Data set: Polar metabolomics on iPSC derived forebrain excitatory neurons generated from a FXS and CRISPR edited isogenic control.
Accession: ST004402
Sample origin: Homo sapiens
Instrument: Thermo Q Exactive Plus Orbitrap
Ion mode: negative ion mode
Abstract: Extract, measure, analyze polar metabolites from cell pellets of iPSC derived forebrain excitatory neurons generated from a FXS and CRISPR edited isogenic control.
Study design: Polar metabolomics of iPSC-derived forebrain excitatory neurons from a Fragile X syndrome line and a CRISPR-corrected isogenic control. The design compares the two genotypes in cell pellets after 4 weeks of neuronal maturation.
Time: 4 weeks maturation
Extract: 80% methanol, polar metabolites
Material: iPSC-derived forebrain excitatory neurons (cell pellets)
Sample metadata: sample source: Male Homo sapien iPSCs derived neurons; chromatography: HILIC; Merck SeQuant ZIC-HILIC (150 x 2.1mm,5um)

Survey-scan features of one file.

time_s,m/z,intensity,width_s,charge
136,135.970,7.7e4,20,-
136,100.984,6.9e4,22,-
136,225.113,6.7e4,16,-
136,109.003,6.5e4,7,-
136,220.084,6.3e4,12,-
136,433.235,5.7e4,10,-
136,451.266,4.6e4,11,-
136,407.220,3.8e4,11,-
136,317.161,3.8e4,10,-
136,448.248,3.2e4,9,-
137,104.024,1.6e5,22,-
137,79.029,1.4e5,22,-
137,117.045,1.1e5,20,-
137,211.097,9.3e4,19,-
137,144.019,8.7e4,20,-
137,141.091,7.7e4,20,-
137,93.044,7.6e4,22,-
137,190.062,7.5e4,22,-
137,174.041,7.3e4,17,-
137,79.956,6.3e4,9,-
137,205.092,6.3e4,13,-
137,180.041,6.2e4,13,-
137,217.084,5.7e4,16,-
137,119.048,5.7e4,7,-
137,215.165,5.6e4,9,-
137,152.082,5.5e4,13,-
137,255.088,5.4e4,13,-
137,269.104,3.8e4,24,-
137,229.181,3.7e4,10,-
137,554.309,7.4e4,11,1
137,271.119,6.4e4,20,-
137,273.098,4.5e4,9,-
138,234.113,1.6e5,8,-
138,92.032,1.2e5,66,-
138,108.044,8.9e4,69,-
138,343.132,8.4e4,6,1
138,219.088,8.1e4,20,-
138,106.980,8.1e4,20,-
138,226.109,7.3e4,68,-
138,215.105,7.2e4,14,-
138,215.057,7.2e4,7,-
138,177.055,6.7e4,9,-
138,271.095,6.4e4,6,-
138,134.054,6.4e4,19,-
138,234.099,6.4e4,9,-
138,768.556,6.3e4,6,-
138,84.044,5.6e4,6,-
138,221.104,5.3e4,4,-
138,281.116,5.3e4,14,-
138,270.111,5.0e4,9,-
139,259.155,3.2e4,12,-
140,139.075,4.8e4,7,-
140,223.097,4.6e4,10,-
140,228.124,3.4e4,6,-
140,465.145,5.4e4,10,1
141,155.045,6.8e4,9,-
141,137.054,6.1e4,7,-
141,115.003,6.1e4,12,-
141,139.061,5.3e4,6,-
141,72.008,5.0e4,6,-
141,227.048,4.7e4,6,-
141,431.135,3.9e4,12,1
141,252.090,3.5e4,13,-
143,97.003,1.0e5,20,-
143,149.082,8.8e4,22,-
143,129.018,8.8e4,16,-
143,243.124,8.7e4,14,-
143,106.048,8.1e4,27,-
143,165.018,6.5e4,13,-
143,273.892,5.9e4,6,-
143,141.030,5.6e4,9,-
143,111.044,5.1e4,13,-
143,251.093,3.4e4,9,-
143,253.072,3.2e4,6,-
143,229.108,1.2e5,10,-
143,420.179,4.3e4,12,-
144,129.091,2.6e5,17,-
144,415.140,2.4e5,6,1
144,307.134,1.9e5,7,1
144,185.118,1.0e5,17,-
144,106.043,7.5e4,7,-
144,189.041,7.5e4,20,-
144,267.124,6.3e4,24,-
144,71.012,5.7e4,13,-
144,137.940,5.6e4,9,-
144,166.017,4.8e4,7,-
144,222.113,4.4e4,10,-
146,207.012,2.1e5,7,-
146,185.027,1.3e5,7,-
146,201.113,9.4e4,16,-
146,213.113,7.4e4,9,-
146,127.075,7.0e4,12,-
146,152.001,6.3e4,13,-
146,107.049,6.2e4,33,-
146,173.117,6.1e4,9,-
146,245.139,5.7e4,10,-
146,243.088,5.7e4,17,-
146,186.067,5.3e4,7,-
146,121.003,5.2e4,13,-
146,124.059,5.2e4,12,-
146,216.052,4.8e4,6,-
146,752.560,4.6e4,7,-
146,206.068,4.3e4,7,-
146,84.044,4.3e4,6,-
146,253.109,3.6e4,20,-
147,163.075,2.1e5,16,-
147,151.075,1.3e5,12,-
147,180.077,1.2e5,74,-
147,195.066,1.1e5,23,-
147,151.039,8.2e4,37,-
147,164.065,8.0e4,23,-
147,231.088,6.7e4,17,-
147,197.049,6.1e4,6,-
147,199.081,5.8e4,10,-
147,139.014,5.6e4,10,-
147,226.092,5.5e4,4,-
147,85.039,4.7e4,6,-
147,185.154,4.7e4,6,-
147,301.121,2.5e5,9,1
147,447.130,1.3e5,7,1
147,228.160,7.0e4,6,-
148,215.092,2.5e5,12,-
148,157.086,1.5e5,19,-
148,199.097,1.3e5,13,-
148,181.086,1.2e5,10,-
148,154.086,8.4e4,9,-
148,145.086,6.8e4,7,-
148,153.091,6.2e4,9,-
148,277.129,4.6e4,7,-
148,281.104,4.3e4,13,-
148,431.229,4.2e4,7,-
148,289.129,3.8e4,9,-
148,360.240,3.5e4,6,-
150,115.075,2.7e5,190,-
150,218.082,2.2e5,4,-
150,917.481,1.7e5,6,2
150,309.102,1.4e5,3,1
150,187.098,1.3e5,27,-
150,236.093,9.1e4,7,-
150,259.119,7.2e4,17,-
150,554.218,6.9e4,5,1
150,257.103,5.5e4,19,-
150,315.181,5.4e4,4,-
150,261.134,4.2e4,7,-
150,237.077,4.0e4,7,-
150,524.208,2.1e5,5,1
150,337.116,7.3e4,6,-
150,242.566,6.2e4,4,-
151,163.039,1.5e5,19,-
151,486.140,1.4e5,5,1
151,903.465,1.3e5,6,-
151,146.024,1.1e5,153,-
151,202.108,7.7e4,12,-
151,299.114,7.7e4,12,-
151,199.006,6.2e4,6,-
152,542.218,4.8e4,10,1
153,117.020,2.2e5,9,-
153,168.041,8.2e4,27,-
153,122.054,7.8e4,17,-
153,146.046,7.7e4,6,-
153,109.003,7.2e4,6,-
153,116.900,6.7e4,7,-
153,221.068,4.6e4,7,-
153,153.066,3.7e4,7,-
154,115.029,1.3e5,48,-
154,197.082,1.2e5,66,-
154,219.088,1.1e5,42,-
154,214.109,1.0e5,9,-
154,190.061,9.2e4,46,-
154,181.051,7.6e4,7,-
154,153.041,7.1e4,12,-
154,94.924,6.9e4,6,-
154,215.057,6.6e4,13,-
154,254.105,6.1e4,37,-
154,118.861,6.1e4,10,-
154,259.095,5.9e4,9,-
154,170.072,5.9e4,6,-
154,192.077,5.8e4,42,-
154,217.084,5.8e4,9,-
154,107.060,5.5e4,6,-
154,233.104,5.5e4,12,-
154,149.071,5.5e4,10,-
154,324.798,5.3e4,7,-
154,233.068,4.7e4,6,-
154,280.096,4.7e4,7,-
154,155.045,4.7e4,6,-
154,326.796,4.7e4,7,-
154,152.082,4.0e4,7,-
154,228.100,3.8e4,4,-
154,229.092,3.8e4,4,-
154,229.120,3.7e4,4,-
154,251.069,3.5e4,4,-
156,226.891,2.0e5,13,-
156,196.010,8.7e4,13,-
156,141.020,6.4e4,10,-
156,158.126,3.7e4,7,-
156,247.095,3.5e4,4,-
157,102.055,1.1e5,71,-
157,92.927,8.0e4,10,-
157,211.061,5.7e4,14,-
